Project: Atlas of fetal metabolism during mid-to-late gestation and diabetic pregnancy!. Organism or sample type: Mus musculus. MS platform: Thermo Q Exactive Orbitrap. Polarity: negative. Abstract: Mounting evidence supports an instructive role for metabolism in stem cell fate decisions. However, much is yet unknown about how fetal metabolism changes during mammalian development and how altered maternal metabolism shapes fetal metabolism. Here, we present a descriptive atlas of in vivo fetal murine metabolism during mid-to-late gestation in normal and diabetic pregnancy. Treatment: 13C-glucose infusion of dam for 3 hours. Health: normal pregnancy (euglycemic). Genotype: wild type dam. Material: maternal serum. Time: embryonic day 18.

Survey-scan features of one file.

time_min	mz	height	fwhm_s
16.66	844.7179	1.6e5	29
16.66	150.9608	1.6e5	28
16.66	707.7659	1.5e5	10
16.66	163.9925	1.5e5	25
16.66	674.7944	1.4e5	16
16.66	372.8911	1.4e5	22
16.66	864.7117	1.3e5	16
16.66	749.7581	1.3e5	26
16.66	100.9971	1.3e5	23
16.66	248.9956	1.3e5	19
16.66	970.6761	1.2e5	13
16.66	84.9891	1.2e5	31
16.66	312.9726	1.1e5	16
16.66	100.9766	1.1e5	29
16.66	100.2170	1.1e5	13
16.66	290.9312	1.0e5	19
16.66	402.8821	9.9e4	16
16.66	144.9275	9.6e4	22
16.66	99.0047	8.5e4	25
16.66	79.8631	7.4e4	16
16.66	852.7153	6.9e4	22
16.66	73.9762	6.1e4	16
16.71	359.8899	4.6e5	22
16.71	389.8753	4.3e5	16
16.71	654.7850	4.2e5	29
16.71	303.9077	3.9e5	19
16.71	204.9690	3.8e5	22
16.71	449.8587	3.7e5	19
16.71	270.9413	3.3e5	22
16.71	81.9894	2.8e5	22
16.71	383.8872	2.7e5	19
16.71	164.9765	2.6e5	25
16.71	256.9256	2.6e5	22
16.71	250.9386	2.3e5	25
16.71	205.9645	2.2e5	16
16.71	183.0235	2.1e5	28
16.71	560.3136	1.9e5	13
16.71	489.8511	1.8e5	16
16.71	131.9662	1.8e5	22
16.71	296.9179	1.8e5	22
16.71	205.0056	1.8e5	22
16.71	416.8971	1.7e5	16
16.71	141.0207	1.7e5	32
16.71	696.7728	1.7e5	29
16.71	376.9048	1.6e5	19
16.71	686.2734	1.6e5	22
16.71	202.9511	1.6e5	19
16.71	271.9368	1.5e5	9
16.71	73.7256	1.3e5	19
16.71	140.9821	1.3e5	28
16.71	438.8634	1.2e5	19
16.71	165.0129	1.2e5	25
16.71	83.7239	1.0e5	16
16.71	143.9898	9.2e4	25
16.71	91.6362	8.8e4	16
16.76	229.0231	5.0e5	25
16.76	946.6601	5.0e5	12
16.76	620.7805	4.7e5	12
16.76	567.7989	4.6e5	12
16.76	461.8354	4.4e5	12
16.76	587.7938	4.2e5	9
16.76	356.3731	3.8e5	12
16.76	409.3546	3.4e5	12
16.76	182.9872	3.2e5	35
16.76	100.9805	3.2e5	16
16.76	190.9535	2.6e5	22
16.76	726.7446	2.6e5	13
16.76	167.0128	2.5e5	28
16.76	376.3691	2.5e5	12
16.76	166.9485	2.3e5	25
16.76	295.0378	2.3e5	22
16.76	162.9354	2.2e5	25
16.76	140.9578	2.1e5	25
16.76	134.9699	2.0e5	58
16.76	188.9718	2.0e5	19
16.76	163.0139	1.9e5	19
16.76	184.9384	1.8e5	28
16.76	100.9978	1.7e5	22
16.76	207.0285	1.7e5	25
16.76	143.0309	1.7e5	32
16.76	139.9924	1.6e5	16
16.76	91.2426	1.3e5	19
16.76	199.9550	9.2e4	38
16.81	856.6689	5.2e5	12
16.81	359.8687	4.5e5	16
16.81	100.9941	3.9e5	19
16.81	166.9316	3.1e5	25
16.81	668.7602	3.1e5	12
16.81	524.8020	2.4e5	12
16.81	478.8401	2.4e5	12
16.81	185.0341	1.6e5	32
16.81	144.9544	1.2e5	25
16.81	183.0277	1.1e5	110
16.81	140.9968	8.0e4	28
16.81	114.9997	6.2e4	29
16.86	456.8565	5.1e5	16
16.86	204.8354	2.6e5	16
16.86	138.9214	2.6e5	13
16.86	269.8998	1.9e5	13
16.86	204.9410	1.8e5	16
16.86	284.8971	1.7e5	13
16.86	309.8920	1.4e5	12
16.92	472.8312	4.3e5	16
16.92	181.9458	2.0e5	22
16.92	138.9446	1.7e5	16
16.92	138.9560	1.4e5	29
16.92	203.9279	1.1e5	16
16.92	146.9850	8.3e4	31
16.92	138.9619	8.1e4	19
16.97	504.7534	5.2e5	13
16.97	488.8056	4.4e5	13
16.97	244.9302	4.3e5	19
16.97	203.9068	3.8e5	19
16.97	366.8670	3.1e5	13
16.97	220.9230	3.0e5	16
16.97	158.9485	2.9e5	19
16.97	116.9527	2.6e5	23
16.97	428.8033	2.5e5	13
16.97	220.9743	1.9e5	13
16.97	72.9745	1.6e5	9
16.97	163.9351	1.4e5	19
16.97	116.9613	1.3e5	42
17.02	542.7352	5.2e5	13
17.02	360.8342	4.4e5	16
17.02	602.6732	4.3e5	10
17.02	444.7774	3.9e5	16
17.02	406.8215	3.8e5	13
17.02	284.8843	3.3e5	19
17.02	642.6913	3.3e5	13
17.02	520.7270	3.3e5	13
17.02	138.8963	2.9e5	19
17.02	604.7356	2.7e5	13
17.02	582.6892	2.5e5	13
17.02	664.6735	2.3e5	10
17.02	72.9611	2.1e5	16
17.02	506.7773	2.0e5	10
17.02	362.7937	2.0e5	16
17.02	160.9405	1.9e5	19
17.02	544.7336	1.9e5	10
17.02	194.9063	1.9e5	19
17.02	224.8821	1.8e5	23
17.02	384.8397	1.7e5	13
17.02	198.8927	1.5e5	16
17.02	325.8450	1.5e5	16
17.02	182.8648	1.4e5	19
17.02	240.8945	1.4e5	16
17.02	166.9347	9.0e4	13
17.02	276.8040	7.3e4	16
17.07	285.8527	5.4e5	19
17.07	416.7617	5.0e5	16
17.07	596.6649	4.4e5	16
17.07	658.6650	4.3e5	13
17.07	620.7091	3.9e5	16
17.07	522.7512	3.8e5	16
17.07	141.9719	3.7e5	26
17.07	376.8080	3.6e5	19
17.07	236.8217	3.1e5	23
17.07	598.6629	3.0e5	13
17.07	160.9264	2.8e5	26
17.07	618.6468	2.7e5	13
17.07	198.8744	2.6e5	23
17.07	536.7008	2.5e5	13
17.07	161.0010	2.2e5	26
17.07	154.8937	2.1e5	23
17.07	680.6474	2.0e5	13
17.07	620.6446	1.9e5	13
17.07	622.7070	1.9e5	13
17.07	236.9540	1.9e5	20
17.07	198.9797	1.8e5	20
17.07	220.9708	1.7e5	10
17.07	280.8486	1.6e5	16
17.07	159.9637	1.6e5	23
17.07	154.9638	1.6e5	23
17.07	341.8186	1.5e5	20
17.07	718.6028	1.4e5	13
17.07	385.8085	1.1e5	16
17.07	758.6211	1.1e5	13
17.07	310.8369	1.0e5	16
17.07	119.0000	1.0e5	20
17.07	582.7531	1.0e5	16
17.07	324.8379	9.5e4	13
17.07	780.6026	9.5e4	20
17.07	818.5582	9.4e4	16
17.07	500.7055	8.9e4	20
17.07	756.5582	7.6e4	13
17.07	722.6636	7.3e4	13
17.07	554.6728	6.7e4	16
17.13	360.8603	5.1e5	20
17.13	574.6830	4.8e5	16
17.13	301.8266	4.3e5	16
17.13	498.7715	4.2e5	16
17.13	98.9470	3.7e5	23
17.13	674.6387	3.5e5	16
17.13	514.6806	3.4e5	16
17.13	340.8114	3.4e5	16
17.13	432.7354	3.3e5	16
17.13	638.6814	3.1e5	16
17.13	392.7823	3.0e5	16
17.13	97.9822	3.0e5	26
17.13	612.6382	2.8e5	16
17.13	576.6813	2.6e5	13
17.13	72.9749	2.6e5	13
17.13	440.7671	2.4e5	16
17.13	598.7276	2.4e5	16
17.13	696.6209	2.3e5	13
17.13	660.6636	2.3e5	13
17.13	634.6199	2.2e5	13
17.13	174.9225	2.1e5	23
17.13	72.9516	2.0e5	27
17.13	676.6369	1.9e5	16
17.13	401.7822	1.9e5	16
17.13	712.5941	1.8e5	17
17.13	296.8221	1.6e5	16
17.13	614.6366	1.6e5	13
17.13	202.9000	1.6e5	16
17.13	636.6190	1.6e5	13
17.13	378.7676	1.6e5	16
17.13	552.6748	1.5e5	13
17.13	197.9197	1.5e5	16
17.13	232.9036	1.4e5	30
17.13	500.7696	1.4e5	16
17.13	159.0048	1.4e5	27
17.13	196.9244	1.4e5	20
17.13	179.9090	1.3e5	16
17.13	720.6650	1.3e5	13
17.13	734.5770	1.3e5	10
17.13	100.9630	1.2e5	16
17.13	362.8580	1.2e5	16
17.13	158.9100	1.2e5	16
17.13	698.6189	1.2e5	16
17.13	354.8267	1.1e5	13
17.13	478.7237	1.1e5	16
17.13	357.7927	1.1e5	13
17.13	394.7802	1.1e5	13
17.13	303.8246	1.1e5	13
17.13	219.8808	1.1e5	20
17.13	302.8560	1.0e5	13
17.13	516.6789	1.0e5	13
17.13	182.9089	9.9e4	20
17.13	796.5759	9.5e4	13
17.13	738.6379	8.8e4	13
17.13	872.4873	8.7e4	10
17.13	497.7405	8.7e4	13
17.13	150.9454	8.4e4	16
17.13	363.8265	8.3e4	13
17.13	736.5741	7.9e4	13
17.13	130.9735	7.8e4	27
17.13	115.0149	7.7e4	17
17.13	210.8804	7.7e4	13
17.13	179.9279	7.5e4	17
17.13	567.6952	7.3e4	17
17.13	114.9786	7.1e4	13
17.13	402.8120	7.0e4	13
17.13	97.9633	7.0e4	23
17.13	578.6820	6.9e4	13
17.13	760.6198	6.8e4	16
17.13	340.8285	5.5e4	20
17.13	263.8711	5.1e4	16
17.18	116.9925	3.4e5	26
17.18	116.9491	2.9e5	16
17.18	116.9664	2.6e5	16
17.18	236.7628	2.5e5	20
17.18	198.8294	2.2e5	23
17.18	154.9339	2.2e5	20
17.18	160.8935	2.1e5	23
17.18	160.9551	1.9e5	23
17.18	154.8625	1.8e5	20
17.18	154.9075	1.6e5	20
17.18	236.9595	1.5e5	20
17.18	736.6391	1.5e5	13
17.18	236.8347	1.4e5	13
17.18	116.9647	1.3e5	20
17.18	72.9703	1.2e5	17
17.18	160.9232	1.2e5	13
17.18	72.9853	1.1e5	16
17.18	198.9225	1.1e5	20
17.18	198.8702	1.1e5	23
17.18	540.7236	1.1e5	13
17.18	600.7258	1.1e5	13
17.18	198.8843	1.0e5	13
17.18	154.9668	1.0e5	16
17.18	154.8907	1.0e5	13
17.18	714.5929	9.2e4	13
17.18	72.9643	9.1e4	16
17.18	698.6830	9.0e4	13
17.18	640.6812	8.4e4	10
17.18	774.5940	7.3e4	10
17.18	160.9572	6.9e4	17
17.18	812.5514	6.5e4	13
17.24	116.9731	4.5e5	37
17.24	72.9756	1.5e5	23
17.24	116.9758	1.2e5	17
17.24	198.9758	1.1e5	20
17.24	72.9660	7.6e4	17
17.24	314.8495	6.1e4	13
17.24	150.9578	5.1e4	28
17.30	116.9511	1.3e5	33
17.30	160.9677	1.2e5	33
17.30	182.8964	1.1e5	107
17.30	182.9868	1.0e5	21
17.30	194.9477	9.1e4	37
17.30	182.9538	7.8e4	24
17.30	202.9165	6.0e4	34
17.35	176.9372	5.5e4	21
17.35	266.0096	3.9e4	96
17.41	185.0249	2.5e4	32
17.47	184.9506	2.3e4	18
17.47	702.6294	2.2e4	14
17.53	117.9531	1.8e4	28
17.59	520.7269	3.4e4	25
17.59	161.9431	2.1e4	18
17.59	566.7159	2.0e4	15
17.59	686.6554	1.7e4	18
17.59	604.7357	1.6e4	15
17.64	182.9549	7.6e4	238
17.64	404.8241	6.8e4	25
17.64	586.6984	3.5e4	22
17.64	548.7433	3.3e4	25
17.64	504.7542	2.7e4	25
17.64	184.9526	2.3e4	32
17.64	526.7613	1.9e4	21
17.64	502.7589	1.6e4	25
17.71	382.8165	1.3e5	29
17.71	448.7878	1.1e5	29
17.71	426.8058	4.7e4	25
17.71	298.8754	4.1e4	33
17.71	570.7247	2.6e4	22
17.71	380.8208	2.5e4	29
17.71	488.7802	2.3e4	29
17.71	306.8663	2.3e4	29
17.71	450.7861	1.9e4	29
17.71	360.8348	1.9e4	36
17.71	486.7840	1.8e4	21
17.71	476.7672	1.8e4	18
17.71	488.8060	1.7e4	25
17.71	496.7559	1.7e4	18
17.71	269.8790	1.5e4	32
17.71	498.7489	1.5e4	18
17.71	354.8294	1.5e4	14
17.76	326.8501	2.5e5	40
17.76	304.8684	1.3e5	32
17.76	328.8479	3.7e4	40
17.76	364.8468	2.7e4	29
17.76	256.8626	2.5e4	32
17.76	324.8548	2.2e4	29
17.76	532.7698	1.9e4	39
17.76	554.7507	1.9e4	29
17.76	404.8389	1.6e4	43
17.76	266.8917	1.6e4	29
17.76	420.8129	1.5e4	25
17.83	366.8424	1.2e5	36
17.83	182.8982	8.1e4	29
17.83	216.9298	7.0e4	54
17.83	250.9176	3.0e4	76
17.83	388.8503	2.7e4	36
17.83	410.8321	2.5e4	36
17.83	480.7816	2.1e4	36
17.83	296.8550	1.7e4	36
17.83	368.8403	1.5e4	50
17.89	432.8140	7.9e4	33
17.89	182.9543	7.7e4	129
17.89	210.9248	5.5e4	93
17.89	184.9511	2.5e4	90
17.89	472.8068	2.0e4	33
17.89	101.9793	1.9e4	151
17.89	514.7693	1.7e4	36
17.89	312.8737	1.6e4	90
17.89	470.8079	1.5e4	61
17.95	350.8686	8.7e4	75
17.95	282.9019	4.9e4	54
17.95	416.8408	4.5e4	57
17.95	382.8619	1.5e4	115
18.01	244.9046	3.6e5	69
18.01	310.8763	2.0e5	72
18.01	288.8946	6.3e4	76
18.01	184.9342	2.9e4	26
18.01	174.9164	2.8e4	101
18.01	408.8059	1.6e4	57
18.01	205.9155	1.6e4	72
18.06	184.9851	3.2e4	65
18.06	182.9458	2.9e4	32
18.06	458.8024	2.4e4	69
18.06	492.7886	2.3e4	72
18.06	280.8812	2.2e4	83
18.06	292.8739	2.1e4	122
18.06	393.9550	1.9e4	122
18.06	95.0035	1.9e4	68
18.06	348.8717	1.9e4	90
18.06	332.8651	1.7e4	61
18.13	182.9903	1.0e5	76
18.13	183.0286	9.0e4	39
18.13	270.8920	6.1e4	190
18.13	185.0268	3.1e4	36
18.13	308.8811	2.0e4	54
18.13	498.7964	1.9e4	108
18.13	464.8082	1.8e4	69
18.13	287.9914	1.6e4	119
18.13	325.1829	1.6e4	246
18.13	310.8841	1.6e4	144
18.19	240.8886	3.3e4	90
